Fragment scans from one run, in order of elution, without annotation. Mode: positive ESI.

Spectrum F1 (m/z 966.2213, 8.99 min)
221.0840|7,
281.0508|1,
355.0701|2,
415.0391|1,
460.9524|2,
475.0013|2,
534.9706|4,
549.0225|3,
594.9354|4,
608.9872|3,
623.0436|2,
668.9576|8,
683.0092|7,
757.0263|12,
771.0780|7,
845.0970|24,
933.1661|42,
949.2000|22,
966.2264|100

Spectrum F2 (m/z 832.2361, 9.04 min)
147.0654|2,
207.0322|2,
221.0846|12,
266.9993|4,
281.0517|20,
295.1037|3,
299.0618|5,
326.9661|2,
341.0186|9,
355.0703|55,
400.9843|3,
415.0372|10,
429.0894|14,
489.0560|2,
503.1080|14,
577.1258|7,
815.2126|4,
829.5643|2,
832.2381|100

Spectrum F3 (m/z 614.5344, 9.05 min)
59.0586|3,
88.1127|52,
295.0335|15,
297.0009|7,
309.0423|10,
341.2967|8,
425.3326|14,
453.3526|12,
563.3325|16,
563.3693|7,
579.3733|17,
579.5413|85,
597.3800|7,
597.4042|7,
597.4559|13,
614.5391|100

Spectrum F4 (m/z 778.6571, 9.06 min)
209.0153|5,
221.0481|19,
237.0410|12,
239.0609|4,
253.0363|4,
473.3307|22,
479.3192|3,
491.3452|25,
507.3246|4,
710.3793|25,
731.5768|10,
743.6265|100,
761.6078|4,
761.6309|31,
778.6556|75

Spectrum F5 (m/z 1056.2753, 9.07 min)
221.0857|7,
415.0261|2,
475.0180|3,
489.0500|3,
534.9669|4,
549.0068|3,
563.0566|3,
608.9913|2,
623.0392|2,
668.9407|3,
683.0071|5,
757.0145|3,
757.0365|4,
771.0823|7,
831.0400|2,
845.1022|17,
933.1655|42,
949.1945|27,
1007.1567|2,
1007.2172|4,
1039.2621|11,
1056.2802|100

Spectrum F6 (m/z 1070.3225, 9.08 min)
266.9965|1,
281.0523|3,
341.0266|4,
355.0685|17,
359.0175|2,
371.0999|18,
415.0451|2,
429.0873|12,
445.1139|19,
503.0948|2,
503.1160|1,
519.1290|1,
519.1450|1,
817.9761|1,
1010.1595|3,
1054.0983|2,
1070.3286|100

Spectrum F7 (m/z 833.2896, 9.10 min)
147.0655|4,
221.0843|23,
222.0848|10,
266.9995|6,
281.0516|36,
282.0517|19,
295.1032|5,
299.0614|7,
341.0183|13,
342.0187|9,
355.0703|100,
356.0713|80,
415.0368|12,
416.0370|12,
429.0881|17,
430.0898|18,
503.1063|14,
504.1078|22,
577.1238|6,
578.1255|12,
816.2139|10,
830.5619|6

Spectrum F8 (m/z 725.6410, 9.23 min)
59.0632|23,
88.1148|3,
335.1247|62,
335.2141|3,
413.2667|52,
610.5676|8,
665.6467|49,
665.6893|6,
680.6201|100,
690.4828|4,
707.5126|4,
708.5228|9,
725.6335|70

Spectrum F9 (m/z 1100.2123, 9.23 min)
594.9442|3,
608.9840|5,
668.9503|3,
681.6182|2,
742.9809|2,
757.0293|2,
802.9362|5,
816.9789|2,
891.0057|10,
891.0292|3,
905.0396|4,
905.0769|3,
906.0562|2,
979.0708|16,
979.1188|6,
993.1177|4,
1010.1544|3,
1067.1299|8,
1067.1627|19,
1083.1481|5,
1083.1926|20,
1100.2107|100

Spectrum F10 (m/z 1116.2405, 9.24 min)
221.0817|4,
460.9500|4,
475.0100|3,
594.9456|4,
608.9858|3,
683.0047|4,
742.9740|7,
771.0630|3,
816.9655|6,
816.9964|11,
831.0549|11,
905.0644|59,
993.1318|97,
1009.1686|100,
1067.1417|3,
1081.1908|6,
1099.1794|5,
1099.2294|19,
1116.2439|80

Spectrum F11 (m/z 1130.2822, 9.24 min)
221.0839|6,
295.0995|4,
355.0713|7,
371.1065|5,
429.0967|7,
472.4856|5,
503.1013|3,
563.0701|3,
637.0762|4,
757.0154|10,
801.1533|3,
831.0518|7,
831.0890|3,
845.1016|5,
919.1088|15,
933.1710|4,
1007.1815|55,
1023.2158|51,
1023.2417|20,
1113.2446|7,
1113.2858|3,
1130.2888|100

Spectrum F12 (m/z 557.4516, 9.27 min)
59.0633|48,
358.0661|12,
374.1122|9,
497.1508|7,
557.4512|100

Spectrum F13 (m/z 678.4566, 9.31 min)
360.3532|15,
361.3566|21,
362.3582|12,
641.6304|35,
642.6336|100,
643.6354|69,
678.4603|4

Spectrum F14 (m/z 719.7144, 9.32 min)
59.0632|100,
60.0627|15,
641.6406|56

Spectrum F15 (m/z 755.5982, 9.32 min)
337.2421|43,
355.2477|12,
365.1378|44,
365.1625|3,
396.1913|2,
397.2947|3,
658.5128|6,
695.5759|40,
695.6016|14,
696.5851|31,
755.5931|100

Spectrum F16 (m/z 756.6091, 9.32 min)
337.2418|20,
355.2516|7,
366.1407|1,
397.2949|2,
416.3176|1,
696.5850|40,
714.5974|3,
756.6042|100

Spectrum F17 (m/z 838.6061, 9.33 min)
419.2419|11,
680.6064|8,
761.5042|14,
773.5192|3,
773.5450|4,
778.5874|100,
791.5494|10

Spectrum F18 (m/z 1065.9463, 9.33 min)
149.0232|12,
167.0335|4,
261.1495|4,
279.1598|6,
360.3506|4,
391.2844|100,
408.3116|4,
640.6268|80,
658.6365|6,
675.6665|30,
1065.9355|32

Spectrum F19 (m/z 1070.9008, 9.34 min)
413.2648|98,
680.6221|100,
1070.8922|92

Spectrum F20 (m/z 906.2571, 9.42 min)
147.0657|2,
207.0326|4,
221.0849|15,
225.0431|2,
266.9998|3,
281.0522|17,
295.1040|8,
299.0625|4,
341.0189|17,
355.0704|42,
359.0293|4,
369.1228|4,
400.9856|3,
415.0377|7,
429.0888|57,
489.0563|4,
503.1084|10,
577.1265|4,
651.1457|4,
889.2332|8,
903.3452|4,
906.2570|100

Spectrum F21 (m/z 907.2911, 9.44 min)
207.0323|6,
221.0845|27,
222.0851|10,
281.0518|27,
282.0522|13,
295.1031|11,
296.1046|6,
299.0623|5,
341.0185|28,
342.0192|18,
355.0707|79,
356.0717|57,
415.0360|8,
416.0382|7,
429.0890|100,
430.0905|93,
503.1073|10,
504.1086|12,
578.1238|6,
652.1451|6,
890.2312|17,
904.3385|8

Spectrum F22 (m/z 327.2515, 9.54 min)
57.0712|11,
67.0552|3,
98.9845|3,
109.1040|4,
127.1125|17,
137.0231|4,
152.0580|3,
165.0113|2,
168.0550|3,
215.0213|3,
224.9773|23,
228.0953|3,
233.0300|2,
247.2633|3,
265.9863|4,
266.9890|64,
327.2527|100

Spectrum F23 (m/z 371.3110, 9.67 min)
59.0632|17,
88.1128|8,
97.1024|6,
102.1301|4,
111.0478|7,
129.0573|15,
129.0856|7,
147.0634|24,
164.9572|8,
166.9534|11,
184.9648|5,
194.9529|9,
266.9792|17,
266.9899|10,
268.9767|100,
308.9526|7,
310.9254|8,
336.1985|16,
354.3717|12

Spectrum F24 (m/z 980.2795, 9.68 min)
147.0652|2,
207.0318|3,
221.0840|14,
225.0422|2,
266.9981|2,
281.0506|23,
295.1027|8,
299.0613|8,
341.0173|14,
355.0691|29,
359.0273|3,
369.1213|5,
400.9838|2,
415.0362|10,
429.0876|40,
489.0546|2,
503.1059|41,
577.1246|2,
725.1614|2,
963.2493|11,
977.1183|4,
980.2728|100

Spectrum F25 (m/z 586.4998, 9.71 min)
88.1126|100,
89.0692|6,
133.0892|5,
271.1903|3,
313.2563|11,
313.2700|4,
327.2491|7,
397.2881|12,
397.3358|12,
413.2675|42,
415.2579|13,
425.3653|46,
569.4263|10

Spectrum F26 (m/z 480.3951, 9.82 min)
88.1129|100,
89.1162|48,
90.1184|5,
371.1121|4,
372.9783|4,
439.1458|6,
445.3646|3,
463.3747|4,
480.3938|73

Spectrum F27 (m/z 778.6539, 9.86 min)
221.0479|15,
237.0424|14,
473.3285|20,
479.2999|6,
491.3399|16,
725.6038|3,
743.6196|100,
761.6333|28,
778.6570|77

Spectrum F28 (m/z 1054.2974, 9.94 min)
207.0313|3,
221.0841|13,
225.0420|2,
239.0944|2,
266.9980|2,
281.0508|18,
295.1033|8,
299.0619|6,
341.0176|9,
355.0691|35,
359.0276|2,
369.1216|6,
415.0363|8,
429.0874|29,
489.0532|2,
503.1062|29,
577.1253|12,
799.1779|2,
1021.2358|2,
1037.2682|15,
1050.9020|5,
1054.2916|100

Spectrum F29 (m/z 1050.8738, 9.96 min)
477.2409|9,
929.1197|25,
937.6053|44,
983.7705|39,
983.8043|26,
990.7634|33,
997.6366|20,
997.6611|7,
997.8194|78,
999.8132|100,
1015.8476|20,
1015.8906|20

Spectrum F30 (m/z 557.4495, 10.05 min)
59.0634|38,
88.1097|2,
256.9677|3,
413.2615|6,
479.2598|6,
497.2139|4,
497.2438|3,
497.2737|6,
540.1694|5,
557.4537|100

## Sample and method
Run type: standard
Material: lipid standards
Method: positive mode
Dataset: Metabolomics Workbench ST000699 - GNPS - Human vitreous amino acid & lipid analysis
Keywords: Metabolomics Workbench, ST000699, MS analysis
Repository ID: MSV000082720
